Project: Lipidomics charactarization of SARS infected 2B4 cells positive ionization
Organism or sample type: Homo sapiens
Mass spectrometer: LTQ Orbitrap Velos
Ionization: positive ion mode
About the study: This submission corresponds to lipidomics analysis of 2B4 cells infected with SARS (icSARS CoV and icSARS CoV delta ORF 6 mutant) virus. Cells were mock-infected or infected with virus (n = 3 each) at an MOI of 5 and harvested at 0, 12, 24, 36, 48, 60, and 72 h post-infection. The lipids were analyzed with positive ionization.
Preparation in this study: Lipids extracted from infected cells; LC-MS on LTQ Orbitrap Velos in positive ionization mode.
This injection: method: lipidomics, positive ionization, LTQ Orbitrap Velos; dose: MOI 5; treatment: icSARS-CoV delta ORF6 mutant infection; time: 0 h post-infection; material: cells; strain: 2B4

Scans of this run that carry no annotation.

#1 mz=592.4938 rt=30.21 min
298.2663	100
574.4936	47
321.1729	19
575.4438	4
265.1727	4

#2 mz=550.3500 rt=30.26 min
494.2639	100
493.3683	16
438.2171	9
271.2299	5
270.2355	4
494.9721	4

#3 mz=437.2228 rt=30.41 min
381.1775	100
437.2238	22
419.3685	11
420.3928	4

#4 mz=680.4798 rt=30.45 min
624.4298	100
184.0259	46
662.5498	27
596.4341	25
663.4675	16
623.4304	14
568.3732	9
578.5417	5
540.3664	5
185.1032	4
644.7790	4
595.5672	4
539.5022	3

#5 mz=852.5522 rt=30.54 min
653.5984	100
184.0208	85
834.6552	26
667.6223	8
578.5578	7
833.6653	5
652.6588	5
552.5541	4
654.2170	4
579.5905	4
551.5091	4
577.5679	3
568.3776	3

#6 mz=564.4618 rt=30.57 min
270.2578	100
508.4106	47
546.4599	21
528.3379	11
265.1126	11
254.2305	6
321.1400	3

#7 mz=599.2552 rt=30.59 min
582.2639	100
313.2619	99
225.1529	34
581.6483	30
339.9687	22
543.3497	16
580.6922	9
269.1821	8
542.4176	4
367.3665	4
570.6188	3

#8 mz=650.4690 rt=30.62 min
594.3697	100
632.4649	85
184.0169	77
595.3702	47
633.4610	28
341.3428	26
593.3866	20
538.3503	11
339.3292	11
185.0688	10
516.4436	8
340.2976	8
293.2734	8
267.2399	7
614.6088	7
615.4446	7
549.4783	7
576.4943	6
622.3315	6
604.5196	6
389.1843	6
201.2248	6

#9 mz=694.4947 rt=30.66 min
607.3926	100
638.3868	37
676.4766	27
184.0187	26
514.5186	7
337.3817	6
677.5701	5
637.4578	5
311.2340	5
319.3369	5
659.5520	5
582.4279	5
185.1093	5
553.5162	4
309.2811	4
233.1941	4
648.5739	3

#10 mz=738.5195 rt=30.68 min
720.5338	100
375.2283	94
184.0137	60
597.5076	57
364.3453	27
475.3741	15
721.5132	14
378.3465	14
498.3708	11
265.1847	11
603.6343	10
184.9789	10
703.6281	8
682.5150	8
486.4036	7
702.4895	7
218.0130	6
263.2990	6
553.5388	6
602.6191	5
303.3626	5
679.5964	5

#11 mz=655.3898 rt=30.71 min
637.3932	100
599.3348	25
371.2574	15
341.2368	14
636.4291	13
369.2917	12
598.3483	10
581.2929	8
638.3080	7
534.3828	5
619.2802	5
267.1687	4
203.0978	4
297.1992	4
535.3008	3
201.1188	3
315.1842	3
342.2480	3
543.2527	3
294.0561	3

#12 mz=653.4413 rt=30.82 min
635.4632	100
533.3456	78
597.3520	51
515.3378	34
517.3463	28
341.2617	15
634.8238	11
259.0419	10
625.3715	9
369.2422	8
199.0526	8
251.0904	7
365.2146	7
367.2924	6
383.2549	6
229.0534	6
541.2745	5
277.0567	5
342.2766	5
169.0160	5
569.3138	4
596.3778	4

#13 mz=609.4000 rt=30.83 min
298.3102	100
497.2718	31
299.3134	29
496.2686	14
553.3347	14
337.2006	9
590.4777	7
237.1116	4
591.4794	4
281.1380	4

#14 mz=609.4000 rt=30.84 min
553.3329	100
552.3845	38
298.2685	21
497.2874	9
299.2727	6
496.3006	5
590.5010	5
554.1252	4
591.4882	4
551.3670	3

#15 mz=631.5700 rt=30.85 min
341.2814	100
631.5688	29
342.2841	11
347.2716	11
613.5185	10
273.2078	8
291.2353	7
575.4308	5
267.2205	5
293.2386	5
343.2748	5
557.5191	5
265.2212	4
346.2443	4

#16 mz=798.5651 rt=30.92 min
780.6160	100
613.5679	16
184.0068	11
496.3400	6
459.2466	5
599.5446	5
460.2491	4
781.6241	3

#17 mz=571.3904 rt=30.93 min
459.2651	100
515.3275	25
403.2026	24

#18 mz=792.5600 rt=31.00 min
607.5950	100
606.6215	18
605.6111	13
774.6028	5
184.0123	5

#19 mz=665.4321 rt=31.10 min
647.4491	100
609.3741	52
591.3938	12
648.1591	5
443.2582	4
553.3002	4
499.3316	3

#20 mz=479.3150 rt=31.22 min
479.3149	100
367.1901	67
367.1087	56
423.1716	55
226.2530	9
423.2550	8
267.1731	4
419.2576	3
211.1111	3
349.1782	3
256.2646	2
109.1007	2
184.0730	2
287.1379	2
227.2539	2
279.1586	2

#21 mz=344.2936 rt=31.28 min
326.2557	100
288.2819	85
298.2402	69
327.2834	58
329.3040	32
325.2303	22
270.3047	21
289.1442	20
330.3682	17
283.2672	12
287.2770	11
217.1784	8
300.3631	8
316.3279	7
273.1569	7
282.1961	7
241.2451	7
199.1833	6
308.0567	6
309.3010	5
328.0585	5
189.1341	5

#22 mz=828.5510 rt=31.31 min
629.5728	100
184.0175	69
810.6436	22
643.6000	19
628.5902	8
627.5741	4

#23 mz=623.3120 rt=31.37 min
511.2604	100
567.3226	41
455.1974	22
322.0146	6
95.0855	5
109.1012	5
184.0733	4

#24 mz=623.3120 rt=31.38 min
567.3341	100
606.2103	37
267.2235	21
511.2666	10
321.9916	10
567.9830	4

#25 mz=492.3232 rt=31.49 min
475.3043	100
436.2715	36
474.4200	31
270.2390	27
435.3170	8
254.2241	5
473.4706	5
437.1780	5
310.2353	4
316.3251	4
483.9754	4
286.3136	3

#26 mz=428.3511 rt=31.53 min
355.1996	100
299.1179	90
243.0727	20
411.2857	19
410.4865	16
288.2202	7
341.0031	5
311.3062	4
352.8762	3
318.8292	3
428.3543	3

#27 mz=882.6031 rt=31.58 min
622.5204	100
864.7025	99
795.5203	50
865.6219	27
282.9674	26
779.5834	24
183.9787	22
683.6400	17
558.6428	14
752.3647	14
623.6131	14
621.6842	13
847.5622	13
697.4777	13
836.6261	12
600.4273	11
781.1876	11
739.6871	10
846.6506	10
823.7989	9
741.6472	9
871.0903	9

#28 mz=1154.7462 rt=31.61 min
745.2540	100
801.3621	90
857.3307	83
913.5037	31
747.4484	15
691.4055	14
951.5181	11
969.6370	11
800.4975	10
579.3163	10
635.3862	8
803.5695	7
895.5064	6
859.5760	6
912.8192	6
1007.7352	6
731.4509	6
563.2835	4
1025.7078	3
675.4210	3

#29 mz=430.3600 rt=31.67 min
311.2651	100
357.1841	85
301.1787	60
356.3471	59
412.3956	53
300.1004	52
413.2331	42
342.0453	20
298.9423	19
320.8905	14
430.3589	14
244.0994	10
374.3699	10
318.9630	8
341.0000	8
411.2871	8
245.0836	8
243.1008	5
328.2715	5
366.3841	5
343.0377	5
354.3831	4

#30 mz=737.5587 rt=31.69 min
183.9875	100
719.5275	30
737.5581	27
263.2139	18
497.3072	17
185.0277	13
596.4884	13
496.3692	10
681.4639	10
475.2209	9
639.5705	7
720.5211	7
702.6301	5
601.6021	4
301.2749	4
552.6948	4
578.6259	3

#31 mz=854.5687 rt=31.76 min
655.5973	100
184.0230	80
836.6904	24
669.6326	7
591.4738	5
656.3196	3

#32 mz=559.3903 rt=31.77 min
347.1767	100
291.1142	33
441.2914	22
221.1509	18
403.2384	12
385.2295	8
151.0726	8
139.0723	6
209.1503	5
241.0985	5
222.1564	4
447.2623	3
297.1591	3
235.0527	3

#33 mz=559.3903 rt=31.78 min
503.3430	100
459.3195	21
403.2148	17
447.2614	6
297.1200	5
347.1695	4

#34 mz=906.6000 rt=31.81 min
888.7434	100
646.6040	65
889.7334	17
821.7636	15
664.3198	10
850.5984	10
645.5572	9
860.9402	9
819.6553	8
872.7134	8
847.5670	8
606.5284	7
721.7243	7
834.7302	7
787.7424	7
184.0587	7
657.5021	7
632.5826	6
649.5912	6
814.9478	6
870.6902	6
820.4882	5

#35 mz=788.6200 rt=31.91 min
603.5833	100
184.0179	28
770.6460	25
522.3851	12

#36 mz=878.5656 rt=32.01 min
184.0128	100
860.6474	27
578.5236	12
579.5583	9
577.5356	7
605.5957	6
861.6754	5
550.3608	5
568.3970	5
604.5493	4
679.6428	4
536.6184	3
819.5612	3
693.6483	3

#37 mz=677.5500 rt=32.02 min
184.0730	100
185.0767	29
186.0775	13

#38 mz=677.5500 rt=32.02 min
184.0204	100
185.0261	35
659.5468	21
186.0183	16
621.4850	4

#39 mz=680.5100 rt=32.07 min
184.0732	100
185.0765	25
186.0779	11
290.8690	4
167.9611	4
316.6783	4
642.8494	4
296.3147	3
188.1278	3
453.0424	3
269.2532	3

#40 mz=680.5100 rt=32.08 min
184.0139	100
185.0157	29
186.0411	10
624.4232	4

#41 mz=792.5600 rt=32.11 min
607.5591	100
606.5742	17
605.5707	13
183.9837	9
651.5269	6
774.5572	5

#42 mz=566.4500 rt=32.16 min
104.1070	100
566.4548	28
184.0737	18
474.4266	5
127.9498	4
128.9606	4
183.8134	4
100.0028	4
109.8555	3

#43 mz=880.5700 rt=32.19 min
183.9933	100
862.5956	31
184.9980	25
681.6930	17
186.0256	15
551.4086	6
793.5452	6
570.3340	5
556.4114	5
821.7162	5
552.3753	4
695.7364	4
617.4860	3
657.4922	3

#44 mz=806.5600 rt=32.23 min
184.0095	100
607.5858	99
661.4891	36
788.5681	35
606.5922	25
621.4967	20
185.0018	17
605.5621	16
760.5663	10
619.4902	9
665.5487	8
650.4765	7
660.5721	7
747.5541	6
648.4504	6
537.3090	5
185.9601	5
706.4888	5
675.5982	5
789.5898	4
652.6351	4
535.4211	4

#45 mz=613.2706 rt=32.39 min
596.1755	100
239.1765	46
339.9850	19
557.3653	9
327.2816	7
594.8325	6

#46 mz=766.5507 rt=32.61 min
184.0455	100
625.5659	40
748.5988	13
403.2936	11
749.5507	8
707.5977	3
364.2910	3
706.6203	3
406.3688	3

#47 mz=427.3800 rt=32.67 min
315.1970	100
269.1624	73
185.0896	50
297.1473	29
203.0821	18
287.1795	11
129.0062	10
409.3300	4
371.2247	3

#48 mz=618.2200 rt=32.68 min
341.2826	100
562.4679	98
600.6242	96
599.6302	76
601.5025	59
561.4813	40
342.3279	31
558.5387	30
280.2137	27
279.2747	20
582.5984	20
339.2830	15
265.2469	15
240.2573	12
574.5081	12
581.7094	12
557.4517	12
298.3602	12
559.6605	12
277.2986	12
333.2785	11
501.3174	11

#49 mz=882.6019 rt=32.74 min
882.5928	100
864.5629	62
622.5732	46
795.5449	20
865.4955	12
283.0858	12
621.5721	9
699.4617	9
683.7007	8
697.5340	8
619.4531	7
623.5569	6
184.0427	6
625.6342	6
847.5792	5
824.6102	5
558.5067	4
287.1086	4
702.3224	4
659.5952	4
796.5624	4
822.8121	4

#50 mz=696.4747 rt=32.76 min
262.2526	100
184.0728	24
250.2522	12
516.4760	8
584.3243	8
640.3825	8
280.2608	7
471.1950	6
352.7231	4
339.9267	3
135.8328	3
181.9150	3

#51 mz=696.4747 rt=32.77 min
679.4801	100
516.4854	89
640.4202	46
534.4876	40
518.5054	10
678.5481	7
262.2260	6
639.4068	6
504.5840	5
584.4271	4
476.3836	3

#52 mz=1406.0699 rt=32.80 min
888.6549	100
887.6764	82
705.5874	76
704.5750	72
702.6030	59
701.6143	58
719.5416	7
718.6129	7
887.0255	5
716.6259	4
703.6799	4
1347.0560	3
728.6469	3
678.5545	3

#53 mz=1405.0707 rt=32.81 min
887.6577	100
704.5980	71
701.6407	67
718.5837	9
703.6843	3
715.5948	3

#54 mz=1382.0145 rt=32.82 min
704.5607	100
678.5306	94
692.6567	12
718.5554	12
887.6754	6
1323.0319	5
861.6636	5
679.5869	4

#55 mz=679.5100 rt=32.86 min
623.3940	100
184.0292	93
567.3509	15
185.0089	14
661.4493	4
624.1141	3

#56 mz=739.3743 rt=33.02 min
722.3812	100
680.4719	21
183.9960	20
721.7412	13
603.5735	7
365.3127	6
265.1779	5

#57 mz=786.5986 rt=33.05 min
184.0025	100
601.5495	30
645.5231	28
768.5908	24

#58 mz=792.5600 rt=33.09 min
607.6063	100
184.0394	26
606.6285	19
605.6281	12
651.5923	5
774.5768	4

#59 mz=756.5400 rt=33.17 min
183.9998	100
184.9906	25
185.9999	10
255.1501	7
615.4922	4
697.5566	4

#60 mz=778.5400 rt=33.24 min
183.9935	100
593.5699	12
719.4630	11
718.4933	7
760.5593	7
579.5577	6
